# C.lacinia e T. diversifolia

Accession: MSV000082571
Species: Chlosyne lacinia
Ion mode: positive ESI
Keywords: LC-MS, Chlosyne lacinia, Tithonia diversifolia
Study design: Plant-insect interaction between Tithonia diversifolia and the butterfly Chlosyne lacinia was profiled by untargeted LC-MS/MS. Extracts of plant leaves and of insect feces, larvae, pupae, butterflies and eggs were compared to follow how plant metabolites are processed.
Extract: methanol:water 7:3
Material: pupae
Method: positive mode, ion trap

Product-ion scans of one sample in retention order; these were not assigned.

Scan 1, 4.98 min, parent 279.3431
149.1202 100
170.2100 1
201.1374 13
205.1307 38
219.1339 88
232.1782 1
243.1793 2
262.2414 2

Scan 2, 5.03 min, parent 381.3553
163.1905 19
173.1797 14
181.1773 41
197.1661 26
199.1480 17
201.2110 42
205.1735 14
215.1497 48
225.2015 46
233.0784 10
243.1741 45
261.1511 100
275.1745 27
293.1661 26

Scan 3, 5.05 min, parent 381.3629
169.1707 21
181.1939 18
193.1126 15
197.1946 36
205.2370 14
215.1380 69
225.1648 61
233.1822 24
243.1816 100
261.1446 66
275.2200 21
279.2404 22
293.1622 21
345.0858 14

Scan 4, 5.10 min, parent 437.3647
183.1794 34
213.1864 70
289.1180 27
338.7422 25
347.2112 25
360.2475 74
362.2420 32
388.3046 31
391.7738 86
398.8987 47
404.1796 41
420.2771 22
426.3061 65
428.2735 100

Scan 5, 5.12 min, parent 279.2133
123.0856 2
149.1135 100
167.1554 5
173.1171 1
177.1793 2
201.1357 7
205.1277 45
215.2034 6
219.1232 81
223.1142 6
232.2004 5
242.0229 2

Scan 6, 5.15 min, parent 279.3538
120.1168 2
125.1482 2
149.1505 100
167.0979 7
187.1794 3
201.1244 5
205.1431 29
215.1766 1
217.1475 1
219.1339 55
223.1917 2
233.2108 1
243.3046 3
261.1741 4

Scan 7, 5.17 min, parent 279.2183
149.0952 73
159.1482 2
201.2048 9
205.1409 30
219.1490 100
223.1340 3
232.1670 12
233.2517 1
234.9919 2
236.1172 2
243.1634 4
260.2760 3
261.2749 3
273.3044 2

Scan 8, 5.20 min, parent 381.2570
179.1743 23
181.1990 53
187.1627 21
197.1681 91
199.1564 36
201.1634 32
215.2108 76
225.1612 53
243.1916 89
247.2524 31
261.2136 100
275.2234 43
279.1884 20
370.0235 18

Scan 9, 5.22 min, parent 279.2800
149.1357 100
167.1118 3
201.1031 9
205.1253 50
215.2107 2
219.1232 60
223.2326 6
232.2096 10
233.2849 4
249.0233 3
261.1795 2

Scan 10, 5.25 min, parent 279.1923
121.1480 5
149.1054 100
167.0857 5
201.0989 12
205.1154 49
209.1170 7
219.1611 78
222.9617 4
223.2177 5
232.0990 3
233.1515 2
261.0824 12
261.2840 5
264.0853 4

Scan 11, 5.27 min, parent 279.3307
149.1373 100
180.0856 2
191.1169 2
204.1794 2
205.1443 35
215.0858 2
219.1230 53
223.1953 3
233.1508 5
243.1096 5
252.0860 1
261.3081 4

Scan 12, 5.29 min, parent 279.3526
149.1301 100
191.0821 6
201.1218 7
205.1050 32
215.1795 3
219.1191 44
219.2580 4
223.2268 2
233.1652 2
243.1651 5
261.2422 3

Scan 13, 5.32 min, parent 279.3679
149.1319 100
167.0891 5
180.2306 6
191.1196 3
199.2420 5
201.1835 2
202.1792 2
204.2452 4
205.1796 46
215.0680 5
219.1421 73
223.1478 3
247.2731 2
261.2861 8

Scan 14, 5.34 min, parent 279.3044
133.1166 1
136.1483 5
139.1795 5
149.1082 96
166.9919 2
173.2106 3
180.1796 3
195.0856 2
201.1528 50
205.1485 71
219.1208 100
223.2112 3
237.1788 1
260.1797 3

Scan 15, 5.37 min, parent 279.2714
120.1604 7
149.1453 100
159.1481 2
167.0229 2
180.1681 5
191.1704 5
201.0443 10
201.2436 2
205.1453 33
219.1376 68
223.1513 6
233.1169 3
260.2733 2
261.2133 3

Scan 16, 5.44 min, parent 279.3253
149.1498 80
167.1482 4
169.1480 2
181.7779 2
185.1170 3
187.1169 3
191.1479 1
201.0742 4
201.2501 1
204.0881 2
205.1535 52
215.1169 4
219.1104 100
219.9917 2

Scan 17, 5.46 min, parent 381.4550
179.1797 13
181.1729 19
187.1724 20
197.1973 45
201.1452 24
215.2174 75
225.1471 29
233.2112 12
243.1346 100
261.1520 87
262.2752 13
275.1621 32
279.1673 14
293.2086 13

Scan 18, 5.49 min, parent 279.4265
149.1444 100
167.1573 9
189.8668 4
191.1006 6
191.2249 1
197.1794 4
201.0480 14
204.1183 2
205.1417 54
219.1505 100
223.2420 4
233.0853 3

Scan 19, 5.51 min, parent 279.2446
107.0858 3
139.0546 4
149.0783 100
157.0858 2
162.2101 2
180.1523 2
201.0837 10
205.1581 43
215.2421 1
219.1689 66
223.1917 3
231.1482 4
260.9995 3
261.2452 6

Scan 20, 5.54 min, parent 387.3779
137.1482 2
150.1520 41
152.1862 8
192.1501 100
194.1778 15
196.1923 4
269.1019 4
277.1948 5
286.1622 3
319.2420 2
328.2126 42
345.1874 5
346.2735 2
369.2995 2

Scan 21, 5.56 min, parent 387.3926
123.1258 2
135.1784 2
137.0745 1
150.1640 24
152.1795 12
192.1245 100
194.1509 15
235.1325 2
269.0287 3
269.2664 2
277.1610 2
286.1341 2
310.1632 4
328.1571 51

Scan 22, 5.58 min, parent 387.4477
150.1745 20
152.0287 3
192.1499 100
194.1888 7
196.1613 4
269.1561 2
277.1846 3
310.2332 2
311.1013 3
328.1860 45
328.4039 2
345.2220 4
351.1483 3
359.2733 1

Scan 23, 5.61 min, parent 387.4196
135.1482 2
150.1591 30
152.1490 4
192.1379 100
194.1519 6
196.1376 3
269.1188 5
277.2168 8
286.2119 2
310.1056 3
328.1884 36
329.3044 4
345.2899 2
369.2110 2

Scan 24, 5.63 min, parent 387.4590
150.1844 28
152.1599 10
192.1396 100
193.1791 3
194.1799 11
196.1899 5
269.0322 2
277.1664 7
286.1854 2
310.1667 2
312.2105 2
328.1827 35
345.1572 4
359.1799 2

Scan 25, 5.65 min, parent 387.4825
150.1659 28
151.0536 2
152.1422 8
192.1746 100
194.1246 17
195.1280 4
269.1974 7
277.1202 2
286.2265 7
328.2052 36
328.3694 4
329.1485 4
345.2581 6
346.2065 3

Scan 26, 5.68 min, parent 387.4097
132.0564 2
150.1499 28
152.1776 6
192.1183 100
194.1655 7
196.1418 3
269.1247 8
277.1974 2
286.0830 3
311.1796 1
328.1915 28
342.2570 2
345.1926 5

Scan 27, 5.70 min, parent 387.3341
150.1412 24
192.1424 100
194.1650 12
196.1220 3
269.1217 11
277.1603 5
303.8359 4
328.1906 64
345.1823 5
369.3054 1

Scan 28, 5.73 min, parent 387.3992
123.1112 2
137.0394 2
150.1735 36
152.1684 2
192.1364 100
194.1904 5
196.1584 8
269.1481 7
277.1685 5
328.1447 32
328.3754 2
345.1294 4
345.3458 1
369.3916 1

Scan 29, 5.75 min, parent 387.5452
150.1495 34
150.9038 2
152.1586 8
192.1496 100
193.1166 1
194.1474 13
196.1866 7
269.1078 6
277.2099 6
284.1795 1
328.1710 41

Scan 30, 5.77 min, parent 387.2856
137.0994 1
150.1570 26
154.1040 2
192.1157 100
194.1503 12
196.1512 10
207.1171 3
269.1055 6
277.1389 4
310.1095 1
328.1833 45
342.2108 1
369.4208 3

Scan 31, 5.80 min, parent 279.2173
149.1195 100
167.1993 4
191.0546 3
201.1451 8
203.9940 2
204.8018 1
205.1616 29
219.1328 54
223.1792 2
250.2107 3
260.2097 4
260.9661 3
261.1900 3

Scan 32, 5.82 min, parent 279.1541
149.1201 100
167.0480 1
196.1171 2
201.1555 8
205.1570 35
219.1450 51
223.1538 3
243.3044 4
260.1483 2
260.9605 2
261.2978 4
269.1794 4

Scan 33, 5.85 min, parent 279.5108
149.1175 100
165.1289 3
189.9324 2
191.0788 4
201.1086 6
202.0856 2
203.1484 2
205.1336 34
219.1433 43
220.1797 2
223.1170 2
238.0232 6
243.2108 2
261.2066 2

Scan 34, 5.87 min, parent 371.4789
129.1602 100
135.1796 2
146.8382 7
147.1741 57
193.0544 2
205.1482 4
223.2421 3
241.1930 24
244.1170 6
259.2687 44
283.2162 6
337.1165 2
355.1231 9
356.2245 2

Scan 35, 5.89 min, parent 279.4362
149.1249 85
166.0564 2
187.1165 1
191.2106 2
201.1266 11
204.8117 9
205.1428 49
219.1400 100
220.2730 2
223.2261 2

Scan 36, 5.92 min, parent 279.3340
120.1598 2
149.1259 100
167.0852 1
173.1481 1
189.1017 2
201.1630 9
205.0633 39
219.1336 65
223.1793 2
237.0544 2
243.1169 1

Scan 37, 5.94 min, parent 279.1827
135.1465 4
149.1084 100
167.1794 1
201.1565 13
205.1693 22
219.1323 69
223.1273 5
243.1478 1
260.1946 3
261.2549 2
263.2108 6

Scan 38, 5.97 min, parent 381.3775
161.1449 16
181.1590 40
187.1912 17
197.1737 58
201.1583 18
205.1578 15
215.1425 73
225.1701 49
233.2091 16
243.1896 92
247.2308 19
261.2498 100
275.2186 52
364.1815 17

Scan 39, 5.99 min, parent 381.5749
163.0789 9
181.1870 18
187.1761 12
197.1451 41
199.2377 10
201.1120 13
215.1827 48
225.1649 36
233.2266 11
243.1712 97
247.0958 10
261.1753 100
275.2049 42
279.1902 12

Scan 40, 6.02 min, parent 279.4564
149.1161 90
172.8356 3
187.2106 6
191.1941 15
201.1021 13
205.1055 71
215.2407 2
219.1487 100
261.1823 11

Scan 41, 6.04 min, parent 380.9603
147.1482 13
171.0366 18
181.1911 59
183.1356 20
187.1358 16
197.1617 78
199.1708 22
201.0980 31
215.1774 71
243.2140 100
247.2316 15
261.2015 78
275.2244 27
363.0972 30

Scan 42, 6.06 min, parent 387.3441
135.1718 2
150.1830 39
152.1738 11
192.1046 100
194.1498 16
196.1988 8
269.1711 4
277.1624 3
286.1918 4
310.1706 3
311.2089 4
328.1994 33
345.2517 8
369.2264 2

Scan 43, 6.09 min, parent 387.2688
123.1557 2
150.1762 40
192.1533 100
193.2107 2
194.0817 12
196.2200 6
269.1440 6
277.2844 2
286.1648 2
310.1637 5
328.1740 41
345.1144 3
345.3159 2
378.2742 2

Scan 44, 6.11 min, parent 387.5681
150.1832 37
152.1482 7
192.1462 100
193.1121 4
194.1643 14
196.1277 3
225.1170 2
269.2371 6
286.2389 4
310.1570 5
311.2125 1
328.1813 37
345.2304 5
352.1483 1

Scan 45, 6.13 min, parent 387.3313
123.1527 2
132.1774 3
133.1162 2
150.1625 36
152.1322 14
192.1176 100
194.1324 10
196.1730 5
235.2420 1
269.1308 6
286.1132 3
310.2172 3
328.1955 38
345.2267 10

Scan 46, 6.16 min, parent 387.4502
150.1738 30
151.1029 1
152.1807 12
190.9375 1
192.1237 100
193.2459 1
194.1751 15
196.2338 8
269.1343 6
277.1942 1
310.1971 3
311.0733 3
328.2080 39
345.2896 7

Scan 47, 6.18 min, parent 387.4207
123.1331 3
150.1608 42
152.1311 6
192.1468 100
193.1568 3
194.1636 21
196.2221 4
269.1642 8
277.1952 8
286.2687 7
310.1360 2
328.1992 34
345.2715 9
369.2826 3

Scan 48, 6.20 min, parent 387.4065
135.0857 1
150.1490 22
152.1778 8
192.1265 100
193.1277 2
194.1646 9
196.0547 2
235.1173 1
269.1670 6
277.0579 1
286.0549 1
306.0228 1
311.0929 2
328.2098 21

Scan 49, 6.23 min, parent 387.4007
135.1180 4
150.1860 28
152.1864 10
192.1593 100
193.1323 6
194.1224 13
196.2429 2
218.0544 2
269.0676 2
286.1404 4
310.1611 2
311.2421 2
328.1935 38
345.2557 5

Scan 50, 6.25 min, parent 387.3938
137.0858 2
150.1735 32
152.1769 5
192.1208 100
194.1699 18
196.1559 7
269.1320 4
277.2262 6
310.1377 2
311.2751 5
314.7288 7
328.2220 44
345.1512 10
369.3361 3

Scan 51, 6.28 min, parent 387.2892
150.1509 39
151.1169 2
152.1749 7
192.1197 100
193.1481 3
194.2081 21
196.0648 3
269.2123 3
270.3047 1
277.1695 3
286.2156 7
310.0800 3
328.1762 36
345.2506 7

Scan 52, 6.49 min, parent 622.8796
622.4601 100
622.9093 89

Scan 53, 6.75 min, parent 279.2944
149.1139 93
167.1170 5
171.1481 3
187.1170 3
201.1106 22
204.2609 3
205.1423 34
215.1794 2
216.1173 3
219.1276 100
233.2106 3
236.2733 2
237.2111 3
251.2227 9

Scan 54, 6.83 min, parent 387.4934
150.1811 33
192.1367 77
193.1512 4
194.1666 9
196.1715 9
269.1133 13
277.1643 13
286.1843 4
310.1370 5
311.1176 4
328.1994 100
329.2112 4
345.2017 18
382.3045 3

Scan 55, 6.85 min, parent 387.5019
122.1189 3
150.1864 24
152.1793 8
192.1653 60
194.1667 13
196.1975 5
269.1910 18
277.1562 10
286.1686 8
310.1318 10
328.1795 100
345.2187 21
345.4095 3
346.1627 5

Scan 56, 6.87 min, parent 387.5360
123.0841 4
150.1781 34
192.1402 95
194.1861 8
196.2311 6
269.1462 8
277.2236 18
286.0597 4
310.2127 5
311.1858 6
328.2052 100
345.1970 27
345.4069 5
363.8984 4

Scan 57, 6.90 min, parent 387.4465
122.1611 3
137.1804 2
150.1689 23
152.1530 7
192.1542 70
194.2121 10
196.0788 4
269.1620 13
277.2212 7
286.1318 9
310.2091 8
328.1888 100
345.2502 16
369.2027 2

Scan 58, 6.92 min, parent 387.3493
150.1601 27
152.1417 8
192.1191 80
193.1549 2
194.1905 8
196.1299 5
269.2013 20
277.1811 7
286.1988 11
310.2020 9
311.2045 3
328.2238 100
345.2140 26
362.9920 3

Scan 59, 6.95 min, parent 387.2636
150.1782 14
152.1856 8
192.1431 54
194.1424 10
269.1678 22
277.0485 4
277.2922 4
286.1607 5
310.1823 5
311.2120 6
328.1833 100
345.1955 18
362.9562 6
366.2421 4

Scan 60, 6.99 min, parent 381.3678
163.2094 19
173.1830 22
187.2106 25
197.1388 37
199.1942 32
215.1778 79
217.1488 14
225.1560 54
243.1702 100
247.2133 15
261.1851 90
275.2311 71
279.0778 15
293.2954 16

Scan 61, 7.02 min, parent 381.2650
161.1611 13
171.1882 11
181.2097 23
187.1712 12
197.1779 41
199.1722 20
201.1316 17
205.1234 11
215.1702 55
225.1649 42
243.1763 100
261.2042 60
275.2035 25
293.1913 27

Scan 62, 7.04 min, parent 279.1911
149.1089 100
159.1170 2
191.1662 3
197.1794 3
201.1175 7
205.1026 44
214.1795 2
219.1559 63
221.1797 2
223.2541 2
237.1169 2
243.1554 2
249.1794 3
262.2735 1

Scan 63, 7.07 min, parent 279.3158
149.1071 100
161.1891 2
191.1169 2
193.1792 2
201.1305 9
204.9091 15
205.1997 13
215.2581 3
219.1198 63
221.2735 2
223.1414 5
233.1926 2
247.1171 2
261.2218 9

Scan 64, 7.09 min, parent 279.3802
121.1166 2
149.0956 100
157.1480 4
163.0857 3
167.1484 3
187.1168 2
191.0569 8
201.1355 6
205.0960 44
219.1298 77
223.2528 3
233.1168 1
236.2105 1
251.1424 5

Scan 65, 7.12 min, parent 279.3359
145.0543 1
149.1319 100
163.0857 4
167.1794 2
182.1794 3
201.1447 22
204.2052 3
205.0876 37
219.1216 91
223.1289 6
243.2935 2
260.2734 3
261.1863 2
263.2733 1

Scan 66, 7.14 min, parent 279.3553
137.1774 1
149.1236 100
167.1481 2
187.1771 3
201.1911 2
205.1585 36
210.1169 1
219.1288 34
223.0413 5
224.9932 3
261.2394 4

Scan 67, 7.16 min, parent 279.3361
149.1144 100
167.1293 4
173.1483 3
201.1712 8
205.1338 37
215.2344 3
217.1481 2
219.1358 57
223.1896 4
261.2732 3

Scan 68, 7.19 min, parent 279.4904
149.1153 88
167.1078 6
191.1049 6
201.0743 5
205.1248 46
219.1400 100
223.1956 9
233.2725 1

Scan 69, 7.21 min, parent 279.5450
149.1551 96
150.1468 2
151.1482 5
201.1430 10
205.1456 45
215.1484 1
219.1139 100
223.1562 4
233.1303 5
261.1768 2
263.2419 3

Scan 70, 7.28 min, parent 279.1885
149.1392 100
173.1166 1
201.1908 12
204.7688 5
205.1453 13
209.2420 2
217.1163 2
219.1451 66
221.2412 1
233.0542 2
235.0546 4
261.1823 5

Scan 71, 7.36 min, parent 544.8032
211.2275 4
343.2444 4
399.7871 6
409.4814 9
413.3050 4
456.3076 28
457.3283 4
465.3454 100
465.8800 56
466.3660 11
478.8381 5
521.3876 4
526.3820 4
535.3835 7

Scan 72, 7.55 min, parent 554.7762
367.2870 4
387.8360 8
401.7065 4
402.2422 6
411.3362 7
467.3082 100
467.8364 43
468.3010 9
474.8708 8
480.3359 6
503.3594 9
545.4225 12
545.8522 10
546.3751 3

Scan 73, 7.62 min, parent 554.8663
183.2265 5
211.2183 5
357.2199 5
416.2866 4
424.2523 6
459.3676 6
467.3391 100
467.8286 69
468.3237 11
503.4028 8
536.3053 5
545.3810 14
545.8584 10
546.3467 4

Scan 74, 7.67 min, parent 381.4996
171.1763 12
173.1442 15
181.1760 31
197.1400 28
199.1798 20
201.1673 28
205.1567 13
215.1654 65
225.1438 39
243.1714 81
247.1928 29
261.1539 100
275.2345 33
293.0979 17

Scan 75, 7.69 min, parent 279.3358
149.0920 100
161.1799 2
167.0856 2
191.1067 2
197.1169 2
201.1394 10
205.1372 50
219.1430 76
233.1482 2
237.9608 2
243.1480 2
261.2026 3

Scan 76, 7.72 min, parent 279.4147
149.1214 100
163.0543 3
164.0544 3
165.0856 3
167.1331 3
171.1789 3
173.1696 6
201.0971 10
204.7678 9
205.1345 38
219.1367 86
223.1218 4
248.1792 4
260.3044 3

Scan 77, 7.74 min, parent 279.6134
149.1195 100
150.1792 3
191.2018 6
193.0546 2
201.1914 13
205.1679 56
215.2418 2
219.1287 79
220.1733 7
223.2731 4
237.2420 1
238.1481 2
261.2580 2

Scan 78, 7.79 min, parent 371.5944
129.1665 100
131.0856 2
147.1572 54
240.8423 6
241.2315 15
259.2275 35
260.1478 2
283.1694 4
321.0860 3
324.1504 2
337.2732 3
353.3982 3
354.2420 3
355.0744 5

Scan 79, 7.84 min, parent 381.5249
163.2127 12
171.2074 12
173.1769 13
181.1568 22
197.2084 33
199.2038 17
201.1852 24
215.1649 43
225.1691 28
243.1446 100
261.2041 99
275.1959 24
279.2615 11
293.2263 19

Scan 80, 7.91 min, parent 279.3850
121.1416 3
149.1272 100
167.1340 5
173.1167 2
191.1482 2
201.1105 12
205.0896 50
215.2420 2
219.1136 72
223.1379 5
261.1478 2

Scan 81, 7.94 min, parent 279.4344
121.1167 4
149.1352 86
167.0550 8
171.2101 2
199.1479 1
201.1204 14
204.8066 9
205.1917 46
215.2107 9
219.1544 100
220.0843 2
243.2356 3
261.1831 13

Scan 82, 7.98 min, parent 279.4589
113.1482 3
149.1637 100
165.1484 2
167.2105 4
190.9978 3
191.1931 2
201.1433 10
204.1479 1
205.1552 38
219.1154 86
223.1638 3
233.2519 6
237.9918 1
261.1397 4

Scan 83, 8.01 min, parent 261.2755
171.2134 4
173.0837 9
181.1794 3
183.1610 10
187.0939 7
197.1823 15
199.1655 5
201.1757 15
203.1976 5
215.2045 52
217.1847 4
219.0604 3
225.1399 24
243.1707 100

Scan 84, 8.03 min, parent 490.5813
153.1511 3
182.0545 2
185.2161 12
197.1362 31
233.2105 1
235.1169 1
261.2058 7
264.2433 1
279.2108 1
293.2097 100
311.2099 5

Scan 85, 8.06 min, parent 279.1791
149.0820 100
173.0856 2
189.9939 5
201.1077 11
205.1566 54
219.1330 87
223.1368 4
236.0543 2
243.0233 2
255.1170 1
260.2584 7
261.1337 3

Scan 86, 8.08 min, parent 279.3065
149.1149 100
166.1167 2
187.2417 4
190.1794 2
191.1194 10
201.0903 9
205.1140 26
219.1206 45
223.1137 6
235.2109 2
237.2108 3
243.1794 2
251.1174 2
261.1019 5

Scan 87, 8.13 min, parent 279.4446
149.1102 100
167.0858 4
191.1726 3
197.2420 8
201.1454 8
205.1414 28
209.2101 1
215.1162 3
219.1620 87
223.1154 2
243.1798 3
261.2109 4

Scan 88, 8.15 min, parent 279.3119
149.1179 100
153.1159 2
183.0545 2
191.1556 2
201.1700 17
203.0545 5
205.1726 44
215.2104 3
219.1202 89
238.1169 4
243.1816 3
261.2362 4

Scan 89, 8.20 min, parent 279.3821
149.1361 72
170.9918 1
187.0859 2
190.9085 4
198.8663 2
201.0719 10
205.1159 30
219.1016 100
223.1491 4
242.3046 1
243.2236 1
261.1669 3

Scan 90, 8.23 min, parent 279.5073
149.1165 100
159.0542 2
191.1544 2
201.1378 12
203.8994 1
205.1130 53
215.0232 3
219.1389 93
223.2105 5
233.2418 2
261.3028 4
263.2104 3

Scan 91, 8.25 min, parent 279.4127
149.1349 100
151.1403 11
165.1791 3
166.9921 5
171.1795 2
189.2103 2
191.0563 2
201.1437 26
205.1425 44
215.0231 2
219.1374 55
223.2416 1
233.2913 5
261.1790 1
